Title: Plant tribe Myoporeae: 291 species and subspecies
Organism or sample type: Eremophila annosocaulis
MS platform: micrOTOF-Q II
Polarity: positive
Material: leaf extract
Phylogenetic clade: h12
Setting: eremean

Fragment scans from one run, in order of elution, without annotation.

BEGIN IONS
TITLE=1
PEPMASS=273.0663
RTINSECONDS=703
91.0518 21
103.0539 5
105.0370 3
107.0472 4
121.0303 11
149.0224 50
150.0245 4
153.0176 68
153.0693 6
154.0194 5
170.0817 4
171.0776 3
199.0743 100
200.0809 16
227.0688 17
228.0827 3
255.0617 3
271.0477 4
END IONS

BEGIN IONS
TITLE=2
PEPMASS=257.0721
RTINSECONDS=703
103.0541 16
107.0495 3
131.0491 45
132.0519 4
153.0182 100
154.0213 7
255.0647 4
END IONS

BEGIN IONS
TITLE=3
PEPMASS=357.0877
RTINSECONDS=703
85.0281 14
149.0238 18
153.0180 45
154.0194 3
199.0762 41
200.0789 5
227.0702 100
228.0736 16
255.0644 39
256.0687 5
273.0754 24
274.0783 3
END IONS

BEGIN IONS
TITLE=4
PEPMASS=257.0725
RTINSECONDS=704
103.0541 16
107.0490 3
131.0491 47
132.0524 4
153.0182 100
154.0215 7
END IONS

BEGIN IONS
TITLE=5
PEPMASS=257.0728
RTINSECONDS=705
103.0542 16
107.0491 3
131.0491 46
132.0527 4
153.0183 100
154.0218 7
END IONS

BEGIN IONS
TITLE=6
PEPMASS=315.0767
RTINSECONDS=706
79.0526 19
81.0694 25
91.0527 11
93.0692 13
95.0894 6
103.0528 12
105.0684 8
107.0872 10
109.0644 7
117.0692 9
119.0844 8
123.1101 6
133.1041 17
149.0273 10
153.0184 100
154.0198 15
157.1003 10
161.1327 16
175.0809 7
190.1380 14
197.1571 6
199.0765 25
200.0750 6
227.0695 60
228.0734 14
255.0639 33
256.0741 6
273.0738 11
END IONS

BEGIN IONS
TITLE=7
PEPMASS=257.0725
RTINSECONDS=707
103.0543 15
131.0491 44
132.0524 4
153.0182 100
154.0216 7
END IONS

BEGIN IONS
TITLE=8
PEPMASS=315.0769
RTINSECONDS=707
67.0548 9
79.0523 12
81.0687 24
91.0545 19
93.0692 9
95.0874 17
103.0493 11
105.0712 8
119.0842 10
121.0980 7
133.0988 9
147.0715 9
149.0258 17
153.0177 100
154.0161 6
161.1349 8
184.1290 7
187.1069 7
189.1237 9
190.1350 6
199.0757 48
200.0775 7
227.0725 66
228.0729 6
255.0616 28
256.0709 6
273.0744 7
285.0446 7
END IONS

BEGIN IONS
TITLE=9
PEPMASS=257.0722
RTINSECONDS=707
103.0542 15
107.0488 3
131.0489 46
132.0527 4
153.0181 100
154.0216 7
END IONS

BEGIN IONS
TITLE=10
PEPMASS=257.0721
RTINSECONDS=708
103.0541 15
107.0492 3
131.0491 45
132.0525 4
153.0182 100
154.0215 7
END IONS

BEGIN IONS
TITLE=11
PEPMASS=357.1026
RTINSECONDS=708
85.0281 17
149.0234 20
153.0182 44
199.0754 43
200.0781 8
227.0694 100
228.0709 13
255.0648 40
256.0686 7
273.0764 21
274.0799 5
END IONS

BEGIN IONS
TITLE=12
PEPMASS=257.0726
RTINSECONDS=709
103.0541 15
107.0491 3
131.0490 45
132.0525 4
153.0180 100
154.0213 7
END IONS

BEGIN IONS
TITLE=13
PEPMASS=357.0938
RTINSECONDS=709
85.0280 16
149.0233 21
153.0185 43
154.0210 3
199.0755 50
200.0793 7
227.0704 100
228.0749 17
255.0644 39
256.0711 8
273.0763 27
END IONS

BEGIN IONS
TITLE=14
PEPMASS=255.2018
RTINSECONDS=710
103.0541 15
107.0489 3
131.0490 45
153.0181 100
END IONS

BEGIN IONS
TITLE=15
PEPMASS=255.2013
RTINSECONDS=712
103.0540 14
107.0495 3
131.0488 47
153.0180 100
154.0217 3
173.0589 3
END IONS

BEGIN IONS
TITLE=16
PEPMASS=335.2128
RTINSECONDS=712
71.0479 15
79.0549 17
81.0703 37
91.0546 20
93.0701 39
95.0856 50
97.0648 23
105.0692 31
107.0851 37
109.0687 20
119.0857 100
121.0598 14
121.1036 15
123.0828 15
131.0857 19
133.1008 41
135.1123 14
137.0948 13
143.0862 17
145.0989 16
147.0805 17
149.1300 16
151.0761 16
157.1001 12
159.1176 56
183.1210 11
185.1345 15
213.1279 32
END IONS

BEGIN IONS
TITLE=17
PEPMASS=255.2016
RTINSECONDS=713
103.0541 16
131.0491 44
153.0179 100
154.0208 3
END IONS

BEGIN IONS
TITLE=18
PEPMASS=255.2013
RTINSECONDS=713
79.0535 3
91.0541 3
103.0536 16
107.0502 3
131.0488 48
153.0185 100
154.0218 3
173.0608 3
END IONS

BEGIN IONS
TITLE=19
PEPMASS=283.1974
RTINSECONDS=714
79.0553 9
81.0707 5
93.0703 8
95.0912 6
105.0673 4
107.0833 6
119.0834 11
143.0854 7
145.0970 5
147.1181 5
157.0988 7
161.1274 5
171.1148 5
185.1829 4
197.1671 4
215.1665 4
249.2253 4
255.2120 5
270.0527 100
271.0584 12
283.2011 9
END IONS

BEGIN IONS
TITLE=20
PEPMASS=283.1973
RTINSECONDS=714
79.0560 4
105.0668 5
119.0910 6
131.0832 6
133.1025 5
145.1128 7
147.1179 5
157.1010 6
168.0028 5
170.1167 4
188.1458 6
197.1329 6
221.1360 5
224.1770 4
265.1921 10
270.0524 100
271.0457 6
END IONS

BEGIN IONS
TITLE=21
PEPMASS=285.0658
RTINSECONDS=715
79.0546 5
81.0793 5
91.0514 7
93.0727 8
95.0867 13
97.0810 5
105.0694 11
107.0905 8
109.0986 9
119.0857 5
121.0979 7
133.1037 5
135.1215 7
145.1053 7
155.1124 6
157.0994 7
158.0744 5
161.1292 6
168.0025 8
169.0255 7
199.1453 5
241.0442 8
255.0387 5
270.0551 100
271.0609 19
283.2829 5
END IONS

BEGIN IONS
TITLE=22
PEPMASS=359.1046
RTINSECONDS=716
71.0489 4
85.0266 34
107.0501 4
149.0208 32
150.0284 8
153.0176 84
154.0182 9
173.0414 5
195.0305 4
199.0754 30
200.0798 13
215.0670 16
227.0713 100
228.0737 39
229.0808 9
230.0608 5
243.0636 27
245.1053 8
255.0659 28
256.0659 18
270.1714 5
271.0564 8
273.0760 32
274.0834 6
289.0701 6
END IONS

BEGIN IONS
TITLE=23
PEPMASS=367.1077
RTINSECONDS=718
71.0453 12
105.0373 17
105.0703 7
106.0515 7
107.0868 10
153.0331 5
163.0348 6
173.0927 6
185.0549 6
191.0385 6
195.0828 17
195.1250 8
195.1814 5
215.0728 7
223.1485 5
241.0814 15
253.0700 5
261.0731 7
265.0859 27
279.0678 8
283.0868 9
297.0771 5
331.0955 6
332.1263 7
349.1080 100
350.1110 23
END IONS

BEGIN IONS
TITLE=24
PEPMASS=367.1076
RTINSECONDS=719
71.0517 7
105.0318 19
131.0521 6
177.0559 6
191.0323 8
191.0769 6
195.0828 23
214.1135 7
218.8989 6
219.0299 14
220.1478 6
223.0698 9
241.0862 14
243.0620 8
265.0854 17
279.0626 8
280.0628 5
283.1033 6
289.0594 7
297.0782 24
323.1184 6
331.0977 12
332.1023 8
349.1044 100
350.1081 28
350.1718 7
351.1239 6
367.1118 5
END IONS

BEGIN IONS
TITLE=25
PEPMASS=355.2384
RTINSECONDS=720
69.0691 7
79.0588 13
81.0718 12
85.0280 14
91.0554 8
93.0719 10
95.0852 11
105.0717 7
107.0865 15
109.1002 11
119.0889 7
121.1001 28
125.0909 10
133.0994 25
135.1118 7
147.1174 22
149.0251 22
153.0186 36
159.1146 13
161.1325 7
173.1272 7
177.1263 7
199.0758 37
227.0705 100
228.0714 16
255.0640 34
256.0618 8
273.0730 26
END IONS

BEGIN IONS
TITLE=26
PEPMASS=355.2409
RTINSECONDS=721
69.0696 11
81.0681 19
85.0277 13
91.0524 8
93.0696 10
95.0894 11
105.0697 12
107.0857 11
109.1015 10
119.0847 13
121.1008 32
133.1000 13
135.1164 10
137.0970 9
147.1162 18
149.0245 22
151.1143 9
153.0179 42
154.0179 9
159.1168 15
171.1130 8
177.1302 9
199.0727 46
227.0699 100
228.0754 11
255.0669 44
256.0593 7
273.0738 25
END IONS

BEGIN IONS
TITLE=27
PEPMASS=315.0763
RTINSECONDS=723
81.0694 4
91.0557 5
95.0836 4
119.0849 4
121.0994 4
149.0225 32
150.0307 4
153.0181 68
154.0182 5
159.1162 3
181.0713 3
199.0749 88
200.0810 10
227.0705 100
228.0762 13
229.0799 3
255.0636 40
256.0704 8
273.0760 16
END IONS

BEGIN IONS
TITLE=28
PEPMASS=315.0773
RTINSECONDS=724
91.0551 3
149.0230 36
153.0184 66
154.0199 6
199.0745 78
200.0796 9
227.0698 100
228.0727 14
255.0651 35
256.0663 8
273.0748 13
274.0793 3
END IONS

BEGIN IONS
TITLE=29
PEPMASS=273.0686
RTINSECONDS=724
105.0356 3
153.0172 13
165.0191 3
199.0757 6
271.0600 100
273.0667 5
END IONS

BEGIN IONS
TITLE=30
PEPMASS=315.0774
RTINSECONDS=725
91.0542 4
149.0232 36
150.0268 4
153.0184 68
154.0206 5
199.0754 81
200.0795 10
227.0701 100
228.0727 14
255.0653 38
256.0670 6
273.0758 12
END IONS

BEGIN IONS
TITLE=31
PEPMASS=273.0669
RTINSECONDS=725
105.0344 5
149.0229 6
153.0174 17
199.0754 16
227.0682 3
271.0600 100
273.0680 5
END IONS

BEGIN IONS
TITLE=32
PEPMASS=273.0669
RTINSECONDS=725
91.0542 4
105.0329 6
149.0241 14
153.0186 23
199.0748 34
200.0822 4
227.0706 6
271.0599 100
273.0646 5
END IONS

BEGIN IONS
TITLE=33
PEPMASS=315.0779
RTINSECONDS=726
91.0544 4
149.0231 35
153.0181 69
154.0218 5
199.0752 83
200.0791 11
227.0699 100
228.0738 15
255.0652 39
256.0681 6
273.0757 12
END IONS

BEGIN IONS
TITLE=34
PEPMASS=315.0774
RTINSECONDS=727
91.0545 4
149.0230 35
153.0180 68
154.0214 5
199.0750 80
200.0783 11
227.0699 100
228.0738 14
255.0648 39
256.0685 6
273.0760 12
END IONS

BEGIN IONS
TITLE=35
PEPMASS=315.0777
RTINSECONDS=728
91.0543 4
149.0228 37
153.0179 68
154.0215 5
199.0750 85
200.0782 10
227.0698 100
228.0730 15
255.0647 40
256.0677 6
273.0753 12
END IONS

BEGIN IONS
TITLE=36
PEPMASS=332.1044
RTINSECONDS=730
97.0733 8
117.0679 5
119.0828 6
121.1026 11
133.0693 6
133.0993 6
135.0779 10
149.0228 15
153.0166 44
159.1129 11
167.0555 5
189.1348 8
199.0745 37
227.0704 100
228.0701 11
255.0639 47
256.0717 5
269.1984 7
273.0787 41
274.0755 15
END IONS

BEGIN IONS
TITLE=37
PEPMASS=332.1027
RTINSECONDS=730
81.0692 9
91.0517 9
95.0845 7
105.0674 6
135.0748 7
135.1156 5
147.1129 6
149.0241 19
153.0189 41
159.1252 9
199.0738 31
200.0941 9
203.1466 6
227.0717 100
228.0731 22
229.1906 6
255.0634 53
256.0580 5
257.0914 5
273.0734 34
274.0782 6
287.0515 5
END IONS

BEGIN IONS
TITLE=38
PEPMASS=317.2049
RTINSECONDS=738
77.0371 7
79.0537 7
81.0694 20
91.0538 11
93.0706 15
95.0841 9
105.0694 9
107.0847 9
109.0640 9
119.0852 14
121.1014 11
145.1020 10
149.0231 47
150.0281 16
153.0191 100
154.0205 24
157.0946 8
159.1188 15
199.0751 78
200.0787 38
201.0807 8
227.0707 87
228.0740 61
255.0638 25
255.1087 8
256.0725 31
273.0784 9
274.0817 9
END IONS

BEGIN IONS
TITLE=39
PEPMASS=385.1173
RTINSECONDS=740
85.0653 100
86.0670 12
113.0588 58
114.0619 4
153.0166 5
167.1003 3
227.0724 10
255.0642 11
273.1238 4
END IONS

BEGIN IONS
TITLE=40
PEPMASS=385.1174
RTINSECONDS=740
85.0643 100
86.0675 10
113.0581 65
114.0627 4
227.0700 4
255.0593 6
END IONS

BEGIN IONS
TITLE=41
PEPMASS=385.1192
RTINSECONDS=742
85.0644 100
86.0726 6
113.0590 75
114.0608 5
227.0677 4
255.0674 10
END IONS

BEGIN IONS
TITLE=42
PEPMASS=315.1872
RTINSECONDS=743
81.0708 5
91.0546 8
103.0544 3
105.0680 5
119.0831 5
131.0872 4
149.0241 39
153.0187 74
154.0253 7
188.1210 3
199.0760 82
200.0806 8
227.0705 100
228.0732 22
255.0645 37
256.0684 9
273.0776 12
END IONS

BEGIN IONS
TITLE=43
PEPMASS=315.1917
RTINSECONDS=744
79.0517 5
81.0687 6
91.0528 7
93.0700 6
105.0688 4
109.0644 4
119.0842 4
121.1023 3
131.0848 6
135.0809 4
145.0979 4
149.0227 37
153.0179 66
153.0711 4
154.0205 6
157.1019 4
159.1174 7
161.1289 4
171.1198 4
175.1133 3
188.1222 5
199.0764 75
200.0833 11
227.0690 100
228.0727 23
255.0638 52
256.0728 6
273.0706 19
END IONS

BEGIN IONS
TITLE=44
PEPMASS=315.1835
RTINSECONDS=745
79.0562 5
81.0693 9
91.0553 7
93.0703 4
103.0520 4
105.0662 5
107.0875 5
117.0705 5
131.0837 8
133.0971 5
143.0883 4
145.1008 8
147.0789 7
149.0229 32
150.0231 5
153.0194 54
154.0233 7
159.1115 6
187.1156 4
188.1241 7
197.1313 4
199.0749 79
200.0774 12
227.0701 100
228.0746 12
255.0672 33
256.0694 8
273.0745 9
END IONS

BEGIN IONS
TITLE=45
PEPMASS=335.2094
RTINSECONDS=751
79.0527 18
81.0715 19
91.0542 12
93.0694 18
95.0826 17
99.0740 8
105.0685 30
106.0788 8
107.0855 13
111.0893 6
119.0885 11
120.1097 7
121.1073 8
131.0887 10
133.1003 100
134.1042 14
139.0707 9
145.0988 18
149.1303 8
159.1173 20
169.0963 6
173.1286 6
185.1390 8
195.1245 11
197.1295 6
201.1299 7
209.1351 6
213.1239 6
END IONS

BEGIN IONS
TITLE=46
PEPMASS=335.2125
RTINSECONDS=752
71.0485 6
79.0541 7
81.0688 8
91.0579 6
93.0668 13
95.0852 8
105.0707 11
106.0693 6
107.0832 12
109.0631 7
119.0868 24
120.0881 7
121.0996 8
123.0799 7
131.0848 7
133.1005 100
134.1076 8
137.0968 6
145.1040 6
145.1228 8
157.1020 14
159.1167 28
161.1358 6
165.0843 6
171.1142 6
179.1465 9
185.1362 13
213.1330 7
END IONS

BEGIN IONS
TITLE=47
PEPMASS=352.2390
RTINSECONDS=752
79.0568 9
81.0698 10
91.0518 10
93.0681 16
95.0845 10
96.1049 7
105.0682 19
107.0846 12
119.0844 14
121.1027 14
125.0965 7
129.0947 7
133.1003 100
134.1062 19
137.0993 12
147.1143 9
155.0883 7
157.1014 19
159.1158 33
161.0905 7
161.1312 10
165.0998 6
169.0938 6
173.0975 7
187.1503 12
209.1306 7
213.1265 18
299.2100 7
END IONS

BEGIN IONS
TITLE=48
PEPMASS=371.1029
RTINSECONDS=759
69.0684 6
97.0612 5
99.0455 36
133.1166 4
143.1116 5
149.0260 19
153.0190 32
165.0595 4
168.9762 5
192.1732 5
199.0723 28
200.0756 8
227.0689 100
228.0739 16
255.0662 32
256.0722 7
273.0774 25
273.2054 5
END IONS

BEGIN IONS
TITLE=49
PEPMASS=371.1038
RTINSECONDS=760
69.0690 4
91.0524 3
99.0453 22
149.0255 11
153.0168 43
193.0074 4
199.0772 41
199.1363 3
200.0809 5
209.0852 3
227.0687 100
228.0742 25
255.0652 40
256.0721 8
273.0737 29
274.0755 14
327.0053 3
END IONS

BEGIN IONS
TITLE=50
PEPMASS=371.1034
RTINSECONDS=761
69.0703 16
91.0548 4
99.0449 39
100.0467 8
121.1020 4
125.1016 3
146.0946 3
149.0243 17
153.0187 75
154.0206 8
178.9905 4
199.0769 48
200.0834 5
227.0695 100
228.0727 29
229.0728 5
255.0659 59
256.0699 10
257.0825 4
273.0757 60
274.0761 12
END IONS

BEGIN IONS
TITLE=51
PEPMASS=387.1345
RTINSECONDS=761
69.0691 77
97.0626 19
99.0450 15
149.0228 14
153.0200 41
199.0739 11
227.0692 78
228.0715 15
255.0662 37
256.0620 5
256.1153 4
271.0832 3
273.0744 100
274.0818 15
275.0742 3
END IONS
